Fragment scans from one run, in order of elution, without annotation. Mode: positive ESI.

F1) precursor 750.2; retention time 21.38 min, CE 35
strong (>30%): 645.3 650.2 660.1 714.0
medium (5-30%): 414.1 634.2

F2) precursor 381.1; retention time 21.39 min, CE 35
strong (>30%): 201.0 219.0 249.1 290.6 363.0
medium (5-30%): 132.0 251.0 300.0 320.3 335.2

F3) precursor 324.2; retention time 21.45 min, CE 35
strong (>30%): 268.1
weak (<5%): 212.1 279.1

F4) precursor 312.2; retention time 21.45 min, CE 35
strong (>30%): 131.9
medium (5-30%): 270.5 271.2 294.1
weak (<5%): 266.0 267.2 276.2 284.4 293.3 295.0

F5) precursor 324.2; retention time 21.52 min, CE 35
strong (>30%): 268.2
weak (<5%): 212.0 278.9 306.0

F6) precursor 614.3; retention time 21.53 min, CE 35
strong (>30%): 356.0 443.4 484.2 485.3
medium (5-30%): 397.2 433.7 441.5 469.3 539.3 546.0

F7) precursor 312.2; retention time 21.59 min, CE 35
strong (>30%): 132.0
medium (5-30%): 183.0 267.2 294.4
weak (<5%): 113.8 222.1 266.1 270.9 293.6 303.0

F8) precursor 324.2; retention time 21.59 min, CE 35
strong (>30%): 268.2
weak (<5%): 212.1 278.9

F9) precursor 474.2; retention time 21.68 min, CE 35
strong (>30%): 311.8 325.1 456.3
medium (5-30%): 203.4 293.6 294.5 345.3 354.7 362.3 457.1

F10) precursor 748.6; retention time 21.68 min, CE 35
strong (>30%): 514.9 568.2 579.0 581.2 658.2 729.6
medium (5-30%): 587.2 613.3

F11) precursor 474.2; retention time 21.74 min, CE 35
strong (>30%): 294.1 311.7 456.1 456.9 459.7
medium (5-30%): 178.9 288.7 324.9 361.0 429.5

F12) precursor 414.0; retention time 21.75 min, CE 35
strong (>30%): 324.0
medium (5-30%): 294.1 396.0
weak (<5%): 301.1 306.0 354.0 365.8 368.5 378.2 383.9

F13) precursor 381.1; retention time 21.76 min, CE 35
strong (>30%): 200.8 219.1 249.1 290.4 363.2
medium (5-30%): 251.0 252.0 299.6 308.4 335.2

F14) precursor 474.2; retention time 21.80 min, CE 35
strong (>30%): 289.2 293.9 308.2 312.0 323.2 324.8 343.1 415.0 456.2 456.8

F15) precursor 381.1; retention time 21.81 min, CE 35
strong (>30%): 201.0 219.0 249.1 251.1 290.4 363.1
medium (5-30%): 233.2 291.1 335.1 353.3

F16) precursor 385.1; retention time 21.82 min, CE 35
strong (>30%): 277.0 294.9 325.0 349.0 367.0
medium (5-30%): 259.0 265.0 306.9 336.8
weak (<5%): 331.1

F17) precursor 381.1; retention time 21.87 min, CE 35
strong (>30%): 201.0 219.0 249.1 251.1 290.6
medium (5-30%): 210.2 251.9 334.8 357.2 363.1

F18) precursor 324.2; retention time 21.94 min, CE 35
strong (>30%): 268.2
weak (<5%): 212.1 279.1 306.0

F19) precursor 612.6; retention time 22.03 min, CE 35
strong (>30%): 594.2 596.4
medium (5-30%): 192.3 220.8 305.4 355.0 431.9 509.6 544.5 550.9

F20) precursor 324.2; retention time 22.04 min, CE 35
strong (>30%): 268.1
weak (<5%): 212.1 279.0

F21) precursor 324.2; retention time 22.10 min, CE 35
strong (>30%): 268.1
weak (<5%): 212.0 279.0 306.0

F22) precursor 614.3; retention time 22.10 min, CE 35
strong (>30%): 311.3 453.4 479.9 484.0 524.0 532.9 578.1 598.2
medium (5-30%): 307.3 516.2

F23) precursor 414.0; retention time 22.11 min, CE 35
strong (>30%): 324.0
medium (5-30%): 294.0 396.0
weak (<5%): 301.1 306.2 339.9 353.9 378.0 383.8

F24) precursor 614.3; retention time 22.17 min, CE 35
strong (>30%): 305.6 362.1 396.8 398.0 452.3 481.0 517.2 555.9 567.9 569.2

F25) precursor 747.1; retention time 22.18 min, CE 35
strong (>30%): 584.7 606.3

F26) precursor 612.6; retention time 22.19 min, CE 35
strong (>30%): 545.8 566.1 596.4
medium (5-30%): 300.6 358.5 415.5 431.1 478.7 567.3 593.7

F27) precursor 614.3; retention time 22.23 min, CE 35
strong (>30%): 307.4 499.1 526.3 595.9
medium (5-30%): 357.3 455.8 485.5

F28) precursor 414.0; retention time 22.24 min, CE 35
strong (>30%): 324.0
medium (5-30%): 293.9 395.9
weak (<5%): 232.2 301.0 306.0 354.0 369.3 384.2 396.8

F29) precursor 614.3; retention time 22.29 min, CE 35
strong (>30%): 434.1 568.1 582.7
medium (5-30%): 199.1 440.0 484.8 510.0 524.0 544.8 553.9

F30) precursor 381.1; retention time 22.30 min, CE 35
strong (>30%): 201.0 219.0 249.0 290.0 290.8 335.3 363.2
medium (5-30%): 235.2 299.1 308.5

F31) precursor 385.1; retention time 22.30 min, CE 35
strong (>30%): 276.9 294.9 325.0 349.0 367.0
medium (5-30%): 259.0 264.9 306.9
weak (<5%): 318.8 323.2

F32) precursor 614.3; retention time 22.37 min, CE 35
strong (>30%): 408.0 443.3 505.6 527.3 598.6
medium (5-30%): 301.2 355.1 397.0 422.1 452.1

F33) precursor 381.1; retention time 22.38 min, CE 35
strong (>30%): 200.9 218.9 249.1 290.7 308.4 363.1
medium (5-30%): 210.2 221.1 335.3 337.1

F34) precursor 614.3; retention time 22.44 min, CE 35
strong (>30%): 452.0 551.8 568.4 597.3
medium (5-30%): 307.3 361.9 392.9

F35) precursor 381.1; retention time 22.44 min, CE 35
strong (>30%): 201.0 219.0 249.0 251.4 290.5 308.3 362.4 363.0
medium (5-30%): 299.2 345.2

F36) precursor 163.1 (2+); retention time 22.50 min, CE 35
strong (>30%): 116.9 144.9
medium (5-30%): 84.8 89.0 96.8 107.0 114.9 126.9 134.9
weak (<5%): 120.9

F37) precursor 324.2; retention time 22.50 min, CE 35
strong (>30%): 268.1
weak (<5%): 212.1 279.0 288.0

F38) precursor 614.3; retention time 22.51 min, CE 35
strong (>30%): 307.3 331.9 443.3 447.7 451.8 471.7 473.9 479.9 567.2 578.2

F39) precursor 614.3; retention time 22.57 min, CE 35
strong (>30%): 305.6 306.7 307.4 381.3 408.2 443.0 448.0 554.1 569.0
medium (5-30%): 614.4

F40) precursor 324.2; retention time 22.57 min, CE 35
strong (>30%): 268.1
weak (<5%): 212.1 279.1 306.1

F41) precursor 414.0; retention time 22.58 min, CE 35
strong (>30%): 324.0
medium (5-30%): 294.1 396.0
weak (<5%): 285.5 301.1 305.9 353.9 365.9 368.3 378.1

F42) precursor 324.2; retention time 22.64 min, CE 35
strong (>30%): 268.2
weak (<5%): 212.1

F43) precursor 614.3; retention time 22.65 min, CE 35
strong (>30%): 365.4 434.2 451.9 517.1 540.2 554.3 584.0 597.1
medium (5-30%): 203.3 566.9

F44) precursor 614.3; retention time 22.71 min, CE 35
strong (>30%): 349.6 381.0 434.2 483.8 525.2 539.8 566.0 598.4
medium (5-30%): 551.4 596.0

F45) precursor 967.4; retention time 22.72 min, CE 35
strong (>30%): 949.6

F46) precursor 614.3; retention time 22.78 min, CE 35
strong (>30%): 226.0 332.1 415.0 451.9 515.9 523.9 596.6 597.2 605.0
medium (5-30%): 326.1

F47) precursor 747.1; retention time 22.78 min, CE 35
strong (>30%): 599.2 649.4 672.6
medium (5-30%): 465.1 657.3

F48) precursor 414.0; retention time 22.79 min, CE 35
strong (>30%): 324.0
medium (5-30%): 294.0 395.8
weak (<5%): 301.2 306.0 349.9 352.5 354.1 365.8 377.9

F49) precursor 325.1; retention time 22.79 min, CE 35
strong (>30%): 269.2 289.9
medium (5-30%): 259.9 268.1 270.2 272.0 308.0
weak (<5%): 164.0 253.7 291.0

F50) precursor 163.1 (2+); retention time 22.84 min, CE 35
strong (>30%): 116.9 134.9 144.9
medium (5-30%): 84.9 88.9 96.9 106.9 115.0 126.9
weak (<5%): 98.9

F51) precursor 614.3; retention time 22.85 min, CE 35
strong (>30%): 371.3 463.9 487.7 494.1 520.2 542.0 567.8 575.9 596.4
medium (5-30%): 493.1

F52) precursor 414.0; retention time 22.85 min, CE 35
strong (>30%): 324.0
medium (5-30%): 294.0 395.9
weak (<5%): 301.2 306.1 326.0 349.9 354.1 365.8 377.9

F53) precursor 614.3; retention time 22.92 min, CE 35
strong (>30%): 307.8 422.1 434.2 443.1 451.9 466.3 480.0 525.3 536.9 567.9

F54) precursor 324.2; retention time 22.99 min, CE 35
strong (>30%): 268.1
weak (<5%): 212.1 278.9 306.0

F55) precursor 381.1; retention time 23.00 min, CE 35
strong (>30%): 251.0 252.1
medium (5-30%): 216.0 233.0 234.1 290.8 334.9 362.4 363.2
weak (<5%): 201.0

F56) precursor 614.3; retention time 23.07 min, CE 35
strong (>30%): 323.3 341.4 357.0 398.1 422.2 431.9 467.3 509.5 540.0 573.6

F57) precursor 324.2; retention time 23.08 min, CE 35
strong (>30%): 268.1
weak (<5%): 212.1 305.9

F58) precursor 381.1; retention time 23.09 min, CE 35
strong (>30%): 251.0 252.1
medium (5-30%): 216.0 233.0 234.1 290.6
weak (<5%): 200.9 216.9 362.3 363.2

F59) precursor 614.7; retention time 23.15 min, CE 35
strong (>30%): 523.2 596.5
medium (5-30%): 267.1 307.4 355.0 434.1 436.9 443.5 526.6 579.0

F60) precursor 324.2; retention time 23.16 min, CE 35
strong (>30%): 268.2
weak (<5%): 212.1 279.0

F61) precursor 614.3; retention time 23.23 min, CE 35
strong (>30%): 337.0 356.4 408.1 434.3 494.6 524.4 546.1 551.2 560.6 596.4

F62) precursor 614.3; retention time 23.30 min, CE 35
strong (>30%): 287.1 355.3 432.9 443.2 485.4 497.3 512.9 517.3 559.7 570.2

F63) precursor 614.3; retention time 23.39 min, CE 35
strong (>30%): 308.0 351.1 485.2 487.8 529.5 567.0 578.4 596.3 597.3
medium (5-30%): 179.1

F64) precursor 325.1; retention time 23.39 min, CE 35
strong (>30%): 269.1
medium (5-30%): 268.1 270.2 272.1 289.2 289.9 308.0
weak (<5%): 164.0 254.0 259.8

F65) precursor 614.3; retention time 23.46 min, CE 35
strong (>30%): 277.2 331.2 348.1 371.3 422.1 426.7 443.6 516.2 539.7
medium (5-30%): 430.6

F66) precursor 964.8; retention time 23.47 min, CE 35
strong (>30%): 618.3

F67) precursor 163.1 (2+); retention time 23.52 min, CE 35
strong (>30%): 116.9 134.9 145.0
medium (5-30%): 84.8 88.9 96.9 106.9 115.0 120.9 126.9

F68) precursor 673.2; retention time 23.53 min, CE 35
strong (>30%): 523.1 575.1 589.2 612.5 619.0 626.8 627.8 653.1
medium (5-30%): 450.0 553.0

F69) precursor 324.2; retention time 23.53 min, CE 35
strong (>30%): 268.1
weak (<5%): 212.1 279.0

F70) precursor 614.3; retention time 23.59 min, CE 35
strong (>30%): 323.5 355.3 399.0 422.1 433.9 569.0 575.9 594.9
medium (5-30%): 456.6 527.5

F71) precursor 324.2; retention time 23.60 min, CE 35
strong (>30%): 268.2
weak (<5%): 212.1 279.2 288.0 306.0

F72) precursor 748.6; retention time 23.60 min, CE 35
strong (>30%): 599.9 664.7 688.0 730.9
medium (5-30%): 304.1 564.0 580.9 694.0 711.6 721.1

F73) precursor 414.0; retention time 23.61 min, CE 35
strong (>30%): 324.0
medium (5-30%): 294.1 395.5 396.2
weak (<5%): 279.0 301.3 306.1 354.0 377.9 404.7

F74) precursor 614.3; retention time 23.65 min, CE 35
strong (>30%): 306.1 335.3 426.2 431.3 452.0 465.9 508.2 518.1 581.9 596.3

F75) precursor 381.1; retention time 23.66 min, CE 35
strong (>30%): 200.9 249.0 251.1 252.1 290.4 291.2 335.2 363.1
medium (5-30%): 219.0 234.0

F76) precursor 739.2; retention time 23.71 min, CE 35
strong (>30%): 279.1 370.6 454.9 572.8 577.0 600.2 617.2 631.0 690.6 720.7

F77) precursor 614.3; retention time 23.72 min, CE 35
strong (>30%): 274.1 365.2 402.4 427.2 452.3 468.3 500.2 503.1 516.3 551.1

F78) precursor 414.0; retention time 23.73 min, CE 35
strong (>30%): 324.1
medium (5-30%): 294.0 301.3 396.1
weak (<5%): 206.0 306.2 340.3 353.9 365.7 395.3

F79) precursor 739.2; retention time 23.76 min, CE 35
strong (>30%): 284.8 469.1 641.6
medium (5-30%): 323.2 454.6 506.8 557.2 601.0 606.7

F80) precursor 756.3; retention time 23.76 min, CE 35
strong (>30%): 608.2 696.5 738.2
medium (5-30%): 403.2 516.4 635.3 707.4

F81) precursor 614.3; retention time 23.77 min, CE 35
strong (>30%): 348.1 432.1 485.2 533.7 555.0 567.7 569.3 596.1
medium (5-30%): 516.1 551.5

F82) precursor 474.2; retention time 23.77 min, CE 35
strong (>30%): 293.9 312.1 324.6 429.9
medium (5-30%): 145.1 276.7 289.1 359.3 428.4 455.9

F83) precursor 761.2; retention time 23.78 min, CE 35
strong (>30%): 439.2 477.2 609.3 629.3
medium (5-30%): 307.2 440.2 571.3 611.2 613.2 700.4

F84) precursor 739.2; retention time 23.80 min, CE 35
strong (>30%): 284.7 397.2 403.0 517.2 559.1 590.5 612.7 720.7
medium (5-30%): 416.9 460.1

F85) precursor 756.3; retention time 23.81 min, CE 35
strong (>30%): 371.7 499.6 534.2 594.1 697.6
medium (5-30%): 608.6

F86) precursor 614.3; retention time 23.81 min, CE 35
strong (>30%): 306.3 341.9 434.4 466.2 483.1 532.6 565.4 567.8 584.9 596.1

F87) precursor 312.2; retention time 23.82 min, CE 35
strong (>30%): 131.9
medium (5-30%): 293.6 294.3
weak (<5%): 246.1 256.2 266.9 271.0 276.2 284.2 295.3

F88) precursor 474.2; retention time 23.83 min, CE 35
strong (>30%): 289.0 294.1 311.8 325.1 456.0
medium (5-30%): 307.0 309.2 324.3 343.2 406.8

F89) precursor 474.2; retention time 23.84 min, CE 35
strong (>30%): 289.2 294.0 311.8 456.0
medium (5-30%): 308.0 325.1 343.4 426.3 429.5 457.1

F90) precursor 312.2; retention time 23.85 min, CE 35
strong (>30%): 131.9
medium (5-30%): 294.0
weak (<5%): 221.3 225.1 267.0 271.0 281.8 285.1 295.2

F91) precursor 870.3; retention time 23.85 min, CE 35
strong (>30%): 284.9 323.9 419.1 456.9 473.1 586.3 607.0 842.0 852.6
medium (5-30%): 474.4

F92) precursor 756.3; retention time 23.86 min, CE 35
strong (>30%): 329.4 514.4 548.8 596.0 606.7 647.9 658.1 691.9 695.9
medium (5-30%): 454.9

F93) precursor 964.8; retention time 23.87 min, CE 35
strong (>30%): 785.4

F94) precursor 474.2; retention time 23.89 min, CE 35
strong (>30%): 293.9 312.0 456.1
medium (5-30%): 163.0 288.9 308.1 325.3 342.2 343.2 420.3

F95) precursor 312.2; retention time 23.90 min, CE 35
strong (>30%): 131.9
medium (5-30%): 294.1
weak (<5%): 175.9 221.2 265.9 268.1 271.1 284.0 294.9 302.8

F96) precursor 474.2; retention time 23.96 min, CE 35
strong (>30%): 293.9 311.9
medium (5-30%): 162.8 288.5 289.1 307.1 324.4 375.3 443.3 456.2

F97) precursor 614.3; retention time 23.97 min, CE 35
strong (>30%): 390.0 391.8 410.2 465.6 485.2 493.6 548.2 569.5 596.5
medium (5-30%): 177.1

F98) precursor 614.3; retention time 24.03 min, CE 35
strong (>30%): 303.4 464.8 465.9 475.8 553.9
medium (5-30%): 273.3 389.9 452.1 456.0 577.6

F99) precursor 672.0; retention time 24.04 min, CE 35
strong (>30%): 435.6 501.9 523.4 538.4 540.2 567.0 583.5 635.9
medium (5-30%): 411.1 640.8

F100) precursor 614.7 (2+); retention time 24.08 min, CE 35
strong (>30%): 193.0 226.6 335.1 355.0 372.1 443.3 523.9 547.9 579.4 594.1

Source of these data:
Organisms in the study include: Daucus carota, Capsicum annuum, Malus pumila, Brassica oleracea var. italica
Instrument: LTQ-FT (Thermo Fisher Scientific)
This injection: tissue: fruit; isolate: KDRI2022_SE62_KP001; organism: Malus pumila
Data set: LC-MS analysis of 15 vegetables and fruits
